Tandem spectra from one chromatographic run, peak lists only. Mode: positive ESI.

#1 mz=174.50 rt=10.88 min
mz,intensity
59.048,212
70.065,184
77.037,257
84.960,266
88.021,175
93.063,290
95.086,190
103.053,264
107.084,200
115.052,191
116.069,244
117.062,220
120.080,428
121.026,241
121.088,259
130.066,241
133.065,196
133.101,187
135.046,397
135.106,367
136.077,179
141.962,222
149.024,999
155.108,272
156.080,192
157.096,214
158.099,305
162.115,808
163.040,436
163.119,342
164.076,363
167.108,187
170.099,274
171.104,202
171.150,296
172.117,223

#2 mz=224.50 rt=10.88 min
mz,intensity
77.038,86
84.960,72
91.052,117
93.069,84
111.118,72
115.053,161
116.057,93
117.065,102
119.084,83
121.026,75
125.015,485
129.068,94
133.099,88
145.066,512
146.069,97
149.023,488
151.108,76
158.027,88
159.066,185
161.137,86
165.058,111
171.110,73
173.081,130
177.058,99
181.083,105
188.073,76
203.062,999
204.063,140
205.160,463
206.165,89
207.170,95
214.092,76
217.105,146
219.174,122
220.190,165
222.145,86

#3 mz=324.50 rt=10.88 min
mz,intensity
85.028,389
112.896,211
131.068,126
137.097,103
146.097,145
159.110,115
163.072,108
174.093,126
183.072,134
197.928,184
199.088,109
199.170,124
200.096,129
201.043,140
213.096,212
215.119,999
216.119,250
253.141,169
255.114,113
269.127,139
277.115,105
283.170,161
297.122,146
300.217,294
301.141,270
302.140,233
303.109,110
303.165,117
305.089,173
307.148,130
310.201,609
311.203,156
312.214,956
313.227,312
315.133,496
317.122,113

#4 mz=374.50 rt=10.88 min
mz,intensity
112.897,203
114.894,200
129.056,228
147.067,314
149.024,877
153.014,195
167.035,229
199.926,169
266.999,242
279.165,248
290.209,171
327.148,278
341.094,195
343.135,282
350.152,196
351.217,196
353.175,360
355.072,999
355.222,209
356.072,380
357.073,253
357.241,181
359.176,210
360.212,235
361.162,326
362.187,191
365.097,210
365.162,393
366.145,228
367.137,256
368.246,274
369.136,175
370.208,315
371.105,773
372.112,277
372.230,545

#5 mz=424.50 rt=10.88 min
mz,intensity
112.895,403
131.086,196
133.090,180
143.098,187
147.065,181
149.022,305
177.111,189
185.120,174
207.034,483
221.087,456
225.046,214
295.111,357
297.102,295
341.024,237
386.151,250
401.148,342
401.260,340
402.310,258
403.315,399
407.264,259
408.184,216
409.184,332
410.123,172
411.238,404
412.296,332
413.221,259
413.289,174
414.302,857
415.212,202
415.278,609
416.354,999
417.363,320
418.141,174
420.325,189
421.153,235
421.228,232

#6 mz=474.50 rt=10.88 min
mz,intensity
133.083,179
147.067,275
149.049,163
207.031,471
208.035,156
209.120,310
221.085,450
222.085,157
262.758,201
281.048,260
283.169,161
295.106,251
297.105,181
315.229,170
337.250,165
341.017,999
342.019,288
343.020,167
345.146,144
367.231,167
369.124,304
429.091,602
430.084,271
445.124,959
446.125,578
447.118,486
448.117,144
453.212,251
461.181,160
462.160,260
463.152,153
463.259,153
464.158,186
465.205,147
469.185,207
472.253,162

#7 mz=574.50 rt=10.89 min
mz,intensity
255.215,131
343.167,362
344.172,210
345.182,356
389.128,119
468.261,97
469.248,93
470.272,450
471.270,170
510.293,176
551.240,340
552.256,119
553.237,160
554.261,101
557.259,148
559.476,466
560.293,176
560.471,138
561.291,120
561.370,138
561.486,357
563.415,130
564.268,134
565.167,135
567.307,158
569.404,154
569.866,170
570.309,999
571.314,350
572.317,136

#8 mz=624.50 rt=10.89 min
mz,intensity
221.087,198
281.057,166
337.246,109
355.072,630
356.072,272
357.070,204
400.990,108
412.287,131
414.302,426
415.300,116
430.297,317
431.298,142
432.311,246
450.330,99
607.263,190
607.430,106
608.257,119
609.299,128
610.186,999
611.181,834
612.175,539
612.356,93
613.177,325
613.330,102
613.417,142
614.198,142
615.321,97
615.453,169
616.331,138
617.470,391
618.478,250
619.404,153
619.493,707
620.493,264
621.336,94
621.500,129

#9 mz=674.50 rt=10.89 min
mz,intensity
204.089,185
221.089,192
341.017,271
355.071,347
429.080,533
429.165,181
462.268,564
480.278,625
651.308,350
652.256,257
653.356,306
654.353,211
655.293,293
657.242,686
657.348,414
658.345,461
660.281,177
662.299,485
663.275,224
663.341,189
664.324,999
664.419,248
665.307,321
665.371,284
666.295,214
666.347,475
667.372,237
667.478,214
669.337,822
670.333,380
671.346,190

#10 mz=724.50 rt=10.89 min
mz,intensity
518.237,339
607.141,293
626.144,282
700.457,473
701.212,276
701.373,954
702.188,316
702.358,513
703.263,438
703.351,395
705.392,279
706.409,556
708.275,459
708.423,999
709.435,438
712.189,300
712.291,460
713.325,340
715.309,319
715.340,302
717.381,479
718.288,421
721.301,440
722.376,442

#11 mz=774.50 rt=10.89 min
mz,intensity
112.895,205
120.083,236
147.070,401
229.107,185
281.055,336
282.045,180
414.307,360
416.036,189
503.112,242
714.392,286
724.251,247
750.426,381
753.456,380
757.338,274
757.426,400
758.217,999
758.590,616
759.223,571
759.393,657
760.199,444
760.394,254
761.332,319
762.221,338
762.447,319
766.203,211
766.410,212
768.511,381
769.400,509
771.363,704
772.394,470

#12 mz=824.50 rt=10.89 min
mz,intensity
796.422,391
802.376,415
803.376,416
803.439,415
804.320,550
804.435,393
807.404,416
808.349,997
808.524,315
812.513,368
812.584,313
812.774,365
813.401,626
814.016,313
814.331,418
814.409,999
815.391,657
816.375,263
817.414,500
817.467,369
818.446,555
819.285,524
819.376,791
819.467,849

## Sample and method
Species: Homo sapiens
MS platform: TripleTOF 5600+
Run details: clinical group: NASH without carcinoma; method: SWATH positive mode; material: serum
Dataset: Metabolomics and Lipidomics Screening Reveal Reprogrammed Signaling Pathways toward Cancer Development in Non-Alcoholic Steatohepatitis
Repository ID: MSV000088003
